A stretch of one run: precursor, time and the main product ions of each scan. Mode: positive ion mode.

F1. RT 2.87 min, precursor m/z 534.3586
375.1737 5
376.1747 35
377.1774 49
431.2318 4
432.2367 43
433.2402 100
488.3006 10
489.3025 83
534.3607 37

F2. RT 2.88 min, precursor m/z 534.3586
432.2440 6
433.2527 16
488.2561 18
489.2858 100
489.9474 4

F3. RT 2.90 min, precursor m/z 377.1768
263.0461 3
264.0497 10
265.0519 14
319.1095 2
320.1122 27
321.1150 71
377.1776 100

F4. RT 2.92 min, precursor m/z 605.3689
135.0095 5
163.0949 4
226.2889 3
247.2046 5
265.2519 25
267.1953 4
321.2499 5
322.9798 29
329.2443 4
340.9736 32
363.1653 7
375.3782 3
396.8482 4
400.7571 3
415.4549 4
431.1561 7
432.2766 15
442.3813 6
487.4553 39
488.3877 65
494.4051 11
497.3566 3
498.4738 6
505.2235 4
532.1439 6
546.3414 10
547.3947 100
548.2531 8
564.1049 4
569.5959 8
570.4701 16
571.7104 6
587.3997 46
588.2332 35
596.4012 16
597.0792 5

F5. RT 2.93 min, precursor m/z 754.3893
268.0575 100
335.3255 3
431.1911 3
454.3531 2
465.4111 2
481.3298 4
591.5750 3
617.4189 5
620.3228 2
641.4296 2
655.8593 3
708.6522 5
709.4415 10
719.4631 3
722.3944 4
735.7097 4
736.5981 23
737.5642 11
745.4745 3

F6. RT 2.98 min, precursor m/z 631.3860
175.1241 18
247.2956 11
265.1819 53
275.1803 11
293.3288 63
294.0744 18
299.3488 14
309.2754 13
325.3447 13
341.3812 79
347.3760 35
349.3918 20
381.3541 12
405.3369 18
431.0194 35
442.3707 11
467.4117 20
520.1115 12
524.0291 13
538.3348 13
557.6508 67
569.3939 14
571.2870 28
575.2908 25
580.4774 36
581.1966 18
587.3129 40
588.8510 35
595.5284 29
596.1913 17
608.5757 16
612.8492 48
613.6072 100
614.4737 16
622.3384 89
625.4964 11

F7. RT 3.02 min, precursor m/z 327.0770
133.0094 22
174.9882 9
177.1073 6
217.0670 2
221.0454 6
235.2165 4
239.0922 5
250.9256 100
253.1531 14
267.2754 2
281.1552 3
283.1461 5
309.1275 19

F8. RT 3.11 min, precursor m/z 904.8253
577.5353 49
579.7185 4
603.6007 36
604.6355 14
605.6368 100
606.4362 2
631.6168 43
659.6473 3
770.4541 2
869.8042 4
886.4799 13
887.7543 30

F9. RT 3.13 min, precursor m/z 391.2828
113.0974 32
148.9650 87
166.9842 18
261.0763 24
279.0876 100
333.3250 2
335.1479 3
356.1744 2
359.1966 3
373.1775 13
374.1221 29
382.1218 6
382.9853 5

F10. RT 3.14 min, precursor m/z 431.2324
98.9842 100
208.9529 31
210.9493 15
312.2950 3
318.9201 3
319.1091 11
320.9194 6
375.1715 36
389.2309 3
392.2227 2

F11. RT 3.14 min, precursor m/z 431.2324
208.9903 14
210.8944 6
318.9072 56
320.8724 100
343.0461 3
375.1235 86
386.0115 3
413.2602 8

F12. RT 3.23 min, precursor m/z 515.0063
104.9922 36
186.9949 100
268.9979 51

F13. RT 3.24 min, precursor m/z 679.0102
515.0098 100
531.2319 4
597.0015 19
620.9926 7
635.0330 24

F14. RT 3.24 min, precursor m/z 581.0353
104.9923 35
171.0212 8
186.9950 100
246.1541 2
253.0241 16
268.9980 66
294.0077 2
388.8807 3
420.7500 2
439.9114 3
571.9169 2

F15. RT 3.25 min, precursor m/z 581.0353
417.0024 34
432.9706 62
498.0280 5
499.0107 100
515.1182 4
523.0729 3
537.0670 19
558.7687 13

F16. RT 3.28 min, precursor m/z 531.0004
366.9171 2
448.9622 8
473.0337 24
487.0601 100
499.1020 3
508.8732 3
513.3700 3

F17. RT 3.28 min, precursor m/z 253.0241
105.0988 8
119.1161 2
170.9467 100
175.0786 2
177.0820 3
186.9486 17
193.1331 5
195.1648 2
195.9496 2
197.0528 4
209.0574 4
235.2278 31

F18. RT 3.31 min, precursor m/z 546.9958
128.9538 3
133.1551 4
229.8590 8
267.3068 4
305.2615 10
323.1592 6
435.4991 10
443.9831 4
458.9942 3
462.0620 4
463.0016 6
464.9513 63
465.9402 9
471.2431 2
476.1839 4
477.3463 2
484.9359 5
485.9978 11
487.3134 7
488.0842 6
488.9195 8
502.9961 100
503.8241 30
505.8597 6
512.8472 7
513.6016 4
514.7589 6
515.6049 6
516.7212 16
517.9057 7
521.0303 5
524.9013 26
528.6783 22
529.8301 17
534.1246 3
538.1026 8

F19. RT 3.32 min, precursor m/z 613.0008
282.0356 4
282.9305 3
355.0633 30
356.1674 62
357.1031 100
358.1175 71
371.0971 3
372.1876 3
373.4432 5
374.1536 7
418.1135 4
435.1842 7
447.4343 4
463.1111 4
483.6738 6
484.3201 5
502.0088 4
504.3664 3
521.0188 5
528.5959 8
531.0311 63
531.9395 5
551.1544 10
552.8835 5
555.7584 6
568.8707 26
580.5433 14
581.6422 15
583.0128 14
583.6131 5
586.7990 3
590.7747 4
594.7832 12
595.3911 9
596.2922 28
596.9814 3

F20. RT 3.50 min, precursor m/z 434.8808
208.9842 4
210.8570 9
212.9819 4
320.8959 32
322.8796 100
324.9290 34
417.1031 3

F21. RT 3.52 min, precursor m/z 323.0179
127.0994 2
128.0548 1
143.1403 5
149.1356 1
151.1131 1
163.1984 2
178.0523 1
179.1741 2
192.9671 2
203.0498 3
209.0434 2
210.9484 16
212.9572 6
217.0340 1
218.9888 1
228.0132 1
238.1043 2
245.1298 6
248.1486 1
248.9304 2
251.1960 2
261.1806 1
262.9920 5
265.2812 2
267.2202 2
272.9910 1
277.3282 2
279.0375 6
291.0748 10
292.6935 2
295.0106 3
295.7106 1
300.7299 2
305.0178 26
305.9660 6
323.0194 100

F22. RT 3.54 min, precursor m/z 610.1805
149.0448 16
167.0550 4
221.0841 28
225.0429 2
239.0945 13
266.9965 3
281.0508 13
285.0093 27
299.0613 18
344.9760 4
355.0696 100
359.0308 2
400.9835 11
415.0362 9
418.9949 8

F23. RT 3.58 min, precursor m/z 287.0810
177.0815 100
188.1175 27
200.1250 3
215.1647 5
223.0468 3
227.0670 7
231.1183 3
241.1222 3
242.9831 3
255.1963 4
269.2314 19
270.2028 3

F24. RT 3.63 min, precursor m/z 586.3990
398.1880 11
407.1930 9
421.1212 21
433.0075 8
434.0758 8
437.1954 13
456.9801 8
458.2094 19
469.4043 9
487.3508 100
488.3310 14
489.1727 9
496.2677 12
497.3959 29
501.2418 14
502.0715 13
504.2229 14
511.3126 13
514.3986 14
524.0852 10
525.2301 10
526.8938 11
528.1282 22
534.3361 11
538.6420 12
543.1681 12
551.0139 15
554.2456 8
555.7096 23
558.9795 9
561.4669 9
568.0974 76
569.1846 54
575.3925 22
577.6617 19
582.5463 16

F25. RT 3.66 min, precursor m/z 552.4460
100.1119 14
106.9000 4
155.1362 3
164.9265 5
173.9404 4
176.0669 7
210.0498 15
213.0483 5
222.8932 4
276.6982 3
322.2485 5
350.9823 5
388.9322 3
421.9654 3
435.3324 46
453.3432 100
475.4330 4
536.3620 3

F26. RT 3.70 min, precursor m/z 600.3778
100.1121 5
114.0914 100
210.0496 8
319.1091 2
375.1711 41
431.2340 23
487.2960 4

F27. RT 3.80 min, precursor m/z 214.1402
96.1183 3
128.0895 5
138.0570 3
140.0996 4
140.9741 3
143.0368 3
144.9281 3
154.1371 9
156.1525 16
157.1905 4
158.0147 100
161.1954 5
168.1320 3
169.1697 6
173.9661 2
178.1195 3
181.9535 14
196.2114 37
197.1113 34
198.0854 3

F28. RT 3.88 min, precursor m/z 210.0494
60.0772 3
99.0218 3
122.1396 3
123.0526 3
146.1589 10
149.1905 5
150.0172 3
153.9532 3
156.1845 3
163.1233 9
164.1326 11
166.0716 10
168.0323 21
178.0894 2
181.0530 5
182.1327 16
192.1777 81
193.0724 100

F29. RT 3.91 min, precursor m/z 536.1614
128.9532 3
147.0655 2
149.0447 55
167.0552 14
221.0840 13
223.0635 10
225.0411 4
239.0940 7
281.0507 64
299.0612 100
326.9670 4
341.0169 11
344.9762 25
355.0719 2
359.0280 14
415.0362 35

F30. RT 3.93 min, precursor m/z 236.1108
94.1270 3
136.8710 3
138.1276 100
146.1289 2
159.0649 58
183.8069 2
212.8955 5

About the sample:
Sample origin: Homo sapiens
Acquired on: LTQ Orbitrap Velos
Run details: material: cultured lung cells, lipid extract; time: 48 h; treatment: pandemic H1N1 influenza virus (Cal04); strain: Calu-3; extract: MPLEx chloroform/methanol, organic phase (lipids); method: lipidomics LC-MS/MS, positive mode, C18 column, LTQ Orbitrap Velos
Study: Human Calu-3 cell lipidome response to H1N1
